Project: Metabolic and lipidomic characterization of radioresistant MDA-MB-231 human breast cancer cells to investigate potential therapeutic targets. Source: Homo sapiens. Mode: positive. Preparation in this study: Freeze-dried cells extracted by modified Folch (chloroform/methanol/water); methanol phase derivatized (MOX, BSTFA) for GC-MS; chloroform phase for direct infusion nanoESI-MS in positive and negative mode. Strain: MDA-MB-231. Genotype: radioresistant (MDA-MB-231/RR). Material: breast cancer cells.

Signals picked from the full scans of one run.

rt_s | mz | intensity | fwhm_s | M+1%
37 | 813.6 | 2.4e4 | 3 | -
37 | 537.0 | 2.4e4 | 6 | -
37 | 1037.5 | 2.3e4 | 7 | -
37 | 894.9 | 2.0e4 | 2 | -
37 | 630.9 | 2.0e4 | 7 | -
37 | 595.1 | 4.5e4 | 3 | -
37 | 797.1 | 2.6e4 | 3 | -
37 | 680.2 | 2.2e4 | 4 | -
37 | 1015.4 | 2.1e4 | 4 | -
37 | 622.0 | 2.0e4 | 3 | -
37 | 1034.5 | 2.0e4 | 5 | -
37 | 1168.6 | 2.0e4 | 1 | -
37 | 815.7 | 3.4e4 | 10 | -
37 | 1037.2 | 3.0e4 | 1 | 74
37 | 564.0 | 2.4e4 | 3 | -
37 | 575.4 | 2.2e4 | 7 | -
37 | 778.5 | 2.1e4 | 1 | -
37 | 835.4 | 2.6e4 | 6 | -
37 | 586.1 | 2.4e4 | 9 | -
37 | 792.4 | 2.3e4 | 9 | -
37 | 808.7 | 2.2e4 | 1 | -
37 | 532.4 | 2.8e4 | 1 | -
37 | 744.4 | 2.2e4 | 5 | -
37 | 793.5 | 2.0e4 | 2 | -
37 | 985.4 | 3.6e4 | 9 | -
37 | 833.3 | 2.8e4 | 9 | -
37 | 606.6 | 2.2e4 | 9 | -
37 | 842.5 | 2.1e4 | 3 | -
37 | 789.8 | 4.1e4 | 6 | -
37 | 817.8 | 3.6e4 | 6 | -
37 | 733.3 | 3.4e4 | 6 | -
37 | 1035.6 | 2.8e4 | 5 | -
37 | 1035.6 | 2.8e4 | 2 | -
37 | 522.7 | 2.3e4 | 7 | -
37 | 750.3 | 2.3e4 | 5 | 49
37 | 642.9 | 2.2e4 | 1 | -
37 | 797.3 | 2.1e4 | 4 | -
37 | 1046.1 | 2.1e4 | 1 | -
38 | 831.5 | 2.6e4 | 14 | -
38 | 480.6 | 2.1e4 | 3 | -
